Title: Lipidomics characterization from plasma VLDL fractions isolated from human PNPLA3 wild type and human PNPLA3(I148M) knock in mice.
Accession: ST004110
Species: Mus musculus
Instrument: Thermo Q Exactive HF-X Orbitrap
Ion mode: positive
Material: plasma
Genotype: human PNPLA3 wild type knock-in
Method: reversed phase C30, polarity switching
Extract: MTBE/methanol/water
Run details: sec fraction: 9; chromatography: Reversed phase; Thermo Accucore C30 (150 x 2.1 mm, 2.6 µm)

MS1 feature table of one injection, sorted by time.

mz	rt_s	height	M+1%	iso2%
1056.0429	1412	1.8e5	-	-
1065.1237	1412	1.8e5	-	-
744.6745	1412	1.7e5	-	-
207.1493	1412	1.5e5	-	-
752.5214	1413	3.1e5	-	-
388.2542	1413	2.5e5	-	-
577.5696	1413	2.2e5	-	-
494.4770	1413	1.6e5	-	-
577.5127	1413	1.6e5	-	-
258.1561	1413	1.5e5	-	-
321.2643	1413	1.5e5	-	-
365.1547	1413	1.4e5	-	-
876.7593	1414	1.5e5	-	-
1085.0760	1414	1.4e5	-	-
1040.0464	1415	2.5e5	-	-
421.3644	1415	1.6e5	-	-
246.1204	1416	2.1e5	-	-
740.7017	1416	2.1e5	-	-
1078.1662	1416	1.9e5	-	-
420.3318	1416	1.9e5	-	-
357.1520	1416	1.8e5	-	-
990.8665	1416	1.7e5	-	-
263.1867	1416	1.6e5	-	-
338.2175	1416	1.5e5	-	-
343.2456	1416	1.5e5	-	-
798.7206	1416	1.4e5	-	-
705.6948	1417	1.8e5	-	-
1183.1871	1418	2.5e5	-	-
1100.0941	1418	2.2e5	-	-
674.6199	1418	1.9e5	-	-
304.1212	1418	1.7e5	-	-
365.1923	1418	1.7e5	-	-
813.8538	1421	2.4e5	-	-
834.8467	1421	2.1e5	-	-
267.1567	1421	2.0e5	-	-
444.3237	1421	1.8e5	-	-
309.1535	1421	1.5e5	-	-
995.0741	1421	1.4e5	-	-
252.9093	1421	1.3e5	-	-
320.2558	1422	2.0e5	-	-
301.1263	1422	1.9e5	-	-
385.2927	1422	1.7e5	-	-
210.0850	1422	1.6e5	-	-
329.2445	1422	1.4e5	-	-
327.1777	1422	1.4e5	-	-
440.3138	1423	1.7e5	-	-
263.0815	1423	1.7e5	-	-
668.6176	1423	1.7e5	-	-
730.6600	1423	1.6e5	-	-
295.2492	1424	2.2e5	-	-
518.2601	1424	1.9e5	-	-
251.1253	1424	1.8e5	-	-
297.1220	1424	4.2e5	-	-
350.2664	1424	3.9e5	-	-
351.3298	1424	2.1e5	-	-
743.6780	1424	2.1e5	-	-
373.1833	1424	1.9e5	-	-
475.3935	1424	1.8e5	-	-
941.9686	1424	1.8e5	-	-
214.0897	1424	1.7e5	-	-
453.3980	1424	1.7e5	-	-
225.2073	1424	1.7e5	-	-
466.3762	1424	1.5e5	-	-
243.1565	1425	2.1e5	-	-
283.1871	1425	1.9e5	-	-
1071.9398	1425	1.8e5	-	-
339.1775	1425	1.7e5	-	-
212.1758	1425	1.7e5	-	-
990.8655	1425	1.5e5	-	-
806.8145	1425	1.4e5	-	-
313.1167	1426	2.4e5	-	-
432.2383	1426	2.2e5	-	-
224.9064	1426	2.2e5	-	-
969.9986	1426	2.1e5	-	-
294.9388	1426	1.9e5	-	-
335.2190	1426	1.7e5	-	-
339.2503	1426	1.6e5	-	-
217.1198	1427	2.1e5	-	-
311.1828	1427	1.8e5	-	-
589.6036	1427	1.7e5	-	-
264.1810	1427	1.6e5	-	-
469.3932	1427	1.5e5	-	-
240.1080	1428	2.1e5	-	-
457.2774	1428	1.9e5	-	-
211.0965	1428	1.8e5	-	-
647.6274	1428	1.8e5	-	-
381.3403	1428	1.5e5	-	-
276.1068	1429	4.2e5	-	-
415.2113	1429	3.3e5	-	-
1072.0624	1429	2.5e5	-	-
210.0850	1429	2.1e5	-	-
257.1360	1429	2.1e5	-	-
297.1671	1429	2.1e5	-	-
983.9831	1429	2.0e5	-	-
610.5959	1429	2.0e5	-	-
229.1049	1429	1.7e5	-	-
222.1714	1429	1.6e5	-	-
281.2336	1429	1.5e5	-	-
658.5107	1430	2.0e5	-	-
420.3320	1430	1.7e5	-	-
481.4442	1430	1.6e5	-	-
252.1451	1430	1.6e5	-	-
286.2376	1430	1.5e5	-	-
393.3203	1431	4.0e5	-	-
313.1619	1431	2.3e5	-	-
408.3324	1431	2.1e5	-	-
880.9428	1431	2.0e5	-	-
293.2089	1431	1.8e5	-	-
1044.0305	1431	1.8e5	-	-
677.6628	1431	1.8e5	-	-
372.2801	1431	1.6e5	-	-
311.2077	1431	1.5e5	-	-
554.5330	1431	1.4e5	-	-
1127.1243	1431	3.6e5	48	-
909.9780	1431	3.0e5	-	-
1012.0150	1431	2.2e5	-	-
1014.9984	1431	2.1e5	-	-
243.1565	1431	2.0e5	-	-
815.7177	1431	1.9e5	-	-
230.1241	1431	1.8e5	-	-
338.2175	1431	1.8e5	-	-
1112.1056	1431	1.8e5	-	-
496.3849	1431	1.7e5	-	-
834.8468	1431	1.7e5	-	-
885.9096	1431	1.6e5	-	-
605.6005	1431	1.6e5	-	-
249.0958	1431	1.4e5	-	-
270.1556	1431	1.3e5	-	-
1050.1341	1432	3.3e5	-	-
740.5781	1432	2.7e5	-	-
659.6039	1432	2.5e5	-	-
477.4784	1432	2.2e5	-	-
240.1705	1432	2.0e5	-	-
261.1962	1432	1.8e5	-	-
453.3251	1432	1.8e5	-	-
1056.0426	1432	1.8e5	-	-
220.1058	1432	1.6e5	-	-
941.9694	1433	2.2e5	-	-
668.6181	1433	2.1e5	-	-
365.1921	1433	1.9e5	-	-
432.2807	1433	1.8e5	-	-
341.1569	1433	1.7e5	-	-
385.2924	1433	1.7e5	-	-
564.5364	1434	1.8e5	-	-
440.3140	1434	1.7e5	-	-
801.8183	1434	1.7e5	-	-
1041.0503	1434	1.5e5	-	-
876.7588	1434	1.5e5	-	-
205.0748	1434	1.2e5	-	-
294.1551	1435	2.3e5	-	-
255.2179	1435	2.2e5	-	-
291.2539	1436	2.3e5	-	-
998.0287	1436	2.0e5	-	-
830.7105	1436	2.0e5	-	-
235.1177	1436	1.8e5	-	-
345.1884	1436	1.7e5	-	-
1057.0455	1436	1.5e5	-	-
222.1348	1437	2.0e5	-	-
258.1562	1437	1.8e5	-	-
335.9780	1437	1.7e5	-	-
309.1536	1438	1.6e5	-	-
663.6417	1438	1.3e5	-	-
787.6888	1439	2.4e5	-	-
249.1560	1439	2.0e5	-	-
240.1454	1439	1.9e5	-	-
1105.1941	1439	1.6e5	-	-
452.3582	1439	1.8e5	-	-
329.1935	1440	2.6e5	-	-
1100.0933	1440	2.0e5	-	-
212.1758	1440	1.8e5	-	-
494.4772	1440	1.6e5	-	-
425.2872	1440	1.6e5	-	-
241.2022	1441	2.0e5	-	-
384.3474	1441	1.7e5	-	-
313.1982	1441	1.6e5	-	-
372.2798	1441	1.4e5	-	-
273.1311	1441	1.4e5	-	-
263.1867	1441	1.3e5	-	-
761.6713	1442	3.2e5	-	-
204.1595	1442	2.1e5	-	-
686.6554	1442	2.0e5	-	-
267.1434	1442	1.6e5	-	-
669.6288	1442	1.6e5	-	-
392.2880	1442	1.4e5	-	-
341.1935	1442	1.4e5	-	-
938.0103	1443	3.7e5	-	-
262.0503	1443	2.3e5	-	-
356.2853	1443	2.1e5	-	-
207.1492	1443	1.9e5	-	-
224.1501	1443	1.8e5	-	-
785.8227	1443	1.6e5	-	-
271.1764	1443	1.6e5	-	-
524.3669	1443	1.5e5	-	-
561.5723	1444	2.0e5	-	-
778.7839	1444	1.9e5	-	-
214.1802	1444	1.7e5	-	-
1084.0741	1445	2.2e5	-	-
1096.1083	1445	1.9e5	-	-
209.1649	1445	1.7e5	-	-
1069.0812	1445	1.7e5	-	-
813.8531	1445	1.6e5	-	-
815.7172	1445	1.2e5	-	-
989.8628	1446	2.9e5	-	-
224.9071	1446	1.8e5	-	-
834.8467	1446	1.7e5	-	-
1128.1245	1446	1.6e5	-	-
475.3937	1447	2.3e5	-	-
210.0851	1447	1.8e5	-	-
360.3236	1447	1.6e5	-	-
343.2458	1447	1.5e5	-	-
325.2599	1447	1.4e5	-	-
211.0966	1448	1.9e5	-	-
577.5130	1448	1.8e5	-	-
750.7529	1448	1.7e5	-	-
419.3151	1448	1.5e5	-	-
261.1962	1448	1.5e5	-	-
329.2448	1448	1.4e5	-	-
245.1361	1448	1.2e5	-	-
637.6247	1449	2.0e5	-	-
313.1982	1449	1.7e5	-	-
453.3983	1449	1.7e5	-	-
249.1328	1449	1.6e5	-	-
1124.1412	1449	1.5e5	-	-
605.6011	1449	1.5e5	-	-
806.8153	1449	1.5e5	-	-
240.1531	1449	1.4e5	-	-
1041.0511	1450	1.8e5	-	-
496.3847	1450	1.6e5	-	-
240.1706	1450	1.5e5	-	-
335.9782	1451	1.6e5	-	-
378.3211	1451	1.6e5	-	-
995.0753	1451	1.3e5	-	-
277.2021	1452	1.5e5	-	-
321.1665	1452	1.4e5	-	-
1154.1529	1452	3.0e5	-	-
791.6898	1452	2.0e5	-	-
778.7840	1452	1.9e5	-	-
469.3932	1452	1.6e5	-	-
278.1601	1452	1.5e5	-	-
542.4266	1453	1.8e5	-	-
240.1454	1453	1.7e5	-	-
830.7107	1453	1.7e5	-	-
321.2644	1453	1.6e5	-	-
967.0441	1453	1.6e5	-	-
270.1559	1453	1.5e5	-	-
341.2297	1453	1.5e5	-	-
419.3149	1454	1.9e5	-	-
248.1242	1454	1.8e5	-	-
983.9834	1454	1.7e5	-	-
457.2773	1455	2.0e5	-	-
440.3139	1455	1.5e5	-	-
335.2191	1456	1.8e5	-	-
311.2078	1456	1.6e5	-	-
252.1812	1456	1.5e5	-	-
251.1253	1456	1.4e5	-	-
272.1548	1457	3.6e5	-	-
452.3583	1457	1.8e5	-	-
686.4396	1457	1.7e5	-	-
658.5103	1457	1.7e5	-	-
880.9433	1457	1.5e5	-	-
554.5330	1458	1.7e5	-	-
365.1551	1458	1.5e5	-	-
269.0646	1459	4.2e5	-	-
286.2377	1459	1.9e5	-	-
834.8468	1459	1.3e5	-	-
344.1762	1459	3.6e5	-	-
219.1451	1459	3.1e5	-	-
338.2176	1459	1.5e5	-	-
1077.1617	1460	3.0e5	-	-
705.5909	1460	2.1e5	-	-
214.0898	1460	2.1e5	-	-
257.1145	1460	1.4e5	-	-
341.1570	1461	2.1e5	-	-
1071.9397	1461	2.0e5	-	-
261.0658	1461	1.8e5	-	-
204.1241	1461	1.7e5	-	-
941.9678	1462	2.0e5	-	-
304.1213	1462	1.8e5	-	-
275.1466	1462	1.7e5	-	-
311.1828	1462	1.7e5	-	-
228.1458	1462	1.4e5	-	-
453.3257	1463	1.9e5	-	-
288.1302	1463	1.4e5	-	-
310.1122	1463	1.4e5	-	-
969.9990	1464	2.4e5	-	-
798.7206	1464	1.4e5	-	-
722.7214	1466	2.1e5	-	-
261.1962	1466	1.8e5	-	-
425.2872	1466	1.8e5	-	-
329.2447	1466	1.6e5	-	-
209.1649	1467	2.3e5	-	-
262.0503	1467	1.9e5	-	-
235.1177	1467	1.8e5	-	-
210.0985	1467	1.8e5	-	-
373.1832	1467	1.8e5	-	-
834.8453	1467	1.4e5	-	-
211.0966	1468	2.3e5	-	-
263.0815	1468	2.2e5	-	-
385.2926	1468	1.9e5	-	-
217.1198	1468	1.9e5	-	-
668.6173	1468	1.7e5	-	-
605.6008	1468	1.7e5	-	-
267.1436	1468	1.6e5	-	-
332.1490	1468	1.6e5	-	-
249.1331	1468	1.6e5	-	-
365.1548	1468	1.5e5	-	-
213.1711	1468	1.5e5	-	-
212.1395	1468	1.4e5	-	-
739.7045	1469	1.4e5	-	-
744.6744	1470	2.6e5	-	-
621.6003	1470	2.1e5	-	-
862.8782	1470	2.0e5	-	-
229.1048	1470	1.7e5	-	-
224.1502	1470	1.7e5	-	-
356.2853	1470	1.6e5	-	-
512.3012	1471	3.2e5	-	-
291.2538	1471	2.5e5	-	-
757.6932	1471	2.3e5	-	-
452.3581	1471	1.9e5	-	-
277.2021	1471	1.8e5	-	-
220.1057	1471	1.8e5	-	-
251.1254	1471	1.5e5	-	-
258.1562	1472	1.9e5	-	-
1105.1935	1473	1.8e5	-	-
325.2597	1473	1.7e5	-	-
271.1764	1473	1.5e5	-	-
248.1354	1473	2.9e5	-	-
321.2643	1473	2.0e5	-	-
409.3720	1473	1.5e5	-	-
619.5962	1474	1.9e5	-	-
440.3140	1474	1.8e5	-	-
432.2806	1474	1.5e5	-	-
311.2558	1475	2.1e5	-	-
430.3643	1475	1.9e5	-	-
341.1933	1475	1.8e5	-	-
338.2175	1475	1.8e5	-	-
252.1085	1475	1.5e5	-	-
323.1825	1476	2.0e5	-	-
791.6895	1476	1.9e5	-	-
272.1857	1476	1.7e5	-	-
593.5688	1477	2.1e5	-	-
254.1611	1477	1.8e5	-	-
293.1721	1477	1.8e5	-	-
281.1721	1477	1.6e5	-	-
1021.1025	1478	4.3e5	-	-
766.7180	1478	3.0e5	-	-
437.1934	1478	2.9e5	-	-
658.5107	1478	2.2e5	-	-
320.2558	1478	2.0e5	-	-
941.9661	1478	1.9e5	-	-
669.6280	1478	1.9e5	-	-
384.3473	1478	1.7e5	-	-
240.1530	1478	1.7e5	-	-
735.6382	1478	1.6e5	-	-
250.1296	1478	1.3e5	-	-
214.2166	1479	2.5e5	-	-
1128.1244	1479	1.7e5	-	-
309.1671	1479	1.7e5	-	-
571.4617	1479	1.7e5	-	-
983.9839	1479	1.6e5	-	-
367.1710	1479	1.5e5	-	-
409.3121	1480	3.9e5	-	-
551.2408	1480	3.2e5	-	-
365.1360	1480	2.7e5	-	-
409.1981	1480	2.6e5	-	-
301.1263	1480	1.9e5	-	-
1084.0752	1480	1.9e5	-	-
610.5958	1480	1.9e5	-	-
313.9962	1480	1.9e5	-	-
293.2086	1480	1.8e5	-	-
278.1601	1480	1.7e5	-	-
1014.9990	1480	1.6e5	-	-
252.1810	1480	1.3e5	-	-
413.2661	1480	4.0e5	-	-
719.6503	1480	2.2e5	-	-
589.6033	1480	1.8e5	-	-
283.2244	1481	4.2e5	-	-
1043.0290	1481	4.0e5	-	-
210.0851	1481	2.3e5	-	-
475.3939	1481	2.2e5	-	-
265.0907	1482	4.2e5	-	-
751.6330	1482	2.7e5	-	-
248.1242	1482	2.1e5	-	-
204.1595	1482	2.0e5	-	-
453.3253	1482	1.7e5	-	-
246.1203	1482	1.6e5	-	-
1100.0935	1483	2.1e5	-	-
283.1873	1483	2.0e5	-	-
757.7916	1483	1.8e5	-	-
354.2849	1483	1.4e5	-	-
360.3235	1484	1.7e5	-	-
257.1360	1484	1.7e5	-	-
308.2432	1485	2.5e5	-	-
249.1331	1485	1.6e5	-	-
778.7849	1485	1.4e5	-	-
224.1501	1486	1.6e5	-	-
267.1435	1486	1.6e5	-	-
787.6884	1487	2.2e5	-	-
252.1812	1487	2.1e5	-	-
1009.0620	1487	1.9e5	-	-
